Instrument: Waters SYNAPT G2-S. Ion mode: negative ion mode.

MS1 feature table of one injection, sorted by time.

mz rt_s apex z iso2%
600.322 542 1.5e3 - -
451.086 542 1.4e3 - -
183.012 542 1.3e3 - -
114.934 542 1.1e3 - -
873.552 542 1.1e3 - -
934.449 542 7.2e2 1 -
411.093 542 6.6e2 - -
655.344 542 6.1e2 - -
885.459 542 6.0e2 - -
537.327 542 5.7e2 - -
745.377 542 5.2e2 - -
743.362 542 4.1e2 - -
930.607 542 3.9e2 - -
526.286 543 1.5e3 1 -
577.274 543 9.0e2 - -
727.366 543 8.3e2 - -
686.357 543 7.9e2 - -
466.294 543 7.5e2 - -
470.260 543 6.7e2 - -
783.391 543 6.6e2 - -
826.543 543 6.3e2 - -
1021.520 543 6.2e2 - -
248.080 543 6.0e2 - -
699.335 543 5.6e2 - -
749.525 543 4.9e2 - -
735.332 543 4.8e2 - -
870.553 543 4.6e2 - -
785.520 543 4.4e2 - -
881.427 544 8.0e2 - -
793.393 544 7.5e2 - -
791.358 544 7.3e2 - -
855.412 544 6.5e2 - -
628.345 544 6.2e2 - -
803.560 544 5.9e2 - -
667.307 544 5.7e2 - -
796.583 544 5.1e2 - -
884.444 544 5.1e2 - -
747.499 545 8.7e2 - -
711.367 545 7.1e2 - -
835.622 545 7.1e2 - -
931.516 545 6.0e2 - -
788.579 545 4.9e2 - -
609.213 545 4.7e2 - -
681.623 545 3.9e2 - -
565.274 545 3.7e2 - -
619.247 546 1.4e3 - -
767.392 546 7.9e2 - -
152.996 546 7.4e2 - -
903.516 546 7.3e2 - -
877.504 546 6.0e2 - -
762.510 546 5.4e2 - -
744.478 546 4.6e2 - -
428.207 547 1.2e3 - -
810.408 547 9.8e2 - -
654.602 547 6.4e2 - -
717.373 547 6.4e2 - -
899.526 547 5.2e2 - -
931.612 547 4.9e2 - -
816.616 548 1.2e3 - -
759.608 548 1.1e3 - -
477.263 548 8.9e2 - -
834.626 548 7.9e2 - -
800.665 548 7.7e2 - -
761.524 548 6.5e2 - -
601.323 548 6.2e2 - -
825.540 548 5.8e2 - -
837.404 548 4.5e2 - -
779.569 548 4.4e2 - -
451.245 549 1.2e3 - -
455.186 549 1.1e3 - -
677.522 549 1.1e3 - -
825.556 549 9.0e2 - -
823.385 549 7.8e2 - -
729.380 549 6.7e2 - -
830.673 549 6.1e2 - -
692.541 549 5.9e2 - -
845.481 549 5.7e2 - -
409.235 549 5.6e2 - -
776.415 549 5.1e2 - -
579.221 549 5.0e2 - -
729.506 549 4.6e2 - -
705.558 549 4.4e2 - -
673.321 551 9.0e2 - -
637.275 551 8.7e2 - -
757.376 551 7.8e2 - -
742.385 551 7.2e2 - -
821.372 551 6.5e2 - -
771.516 551 5.9e2 - -
858.620 551 5.5e2 - -
660.343 552 1.3e3 - -
808.531 552 1.2e3 - -
761.532 552 7.8e2 - -
837.273 552 6.3e2 - -
496.274 552 5.9e2 - -
886.451 552 5.4e2 - -
765.343 553 1.4e3 - -
521.151 553 9.3e2 - -
856.660 553 7.9e2 - -
791.597 553 6.0e2 - -
885.463 553 5.0e2 - -
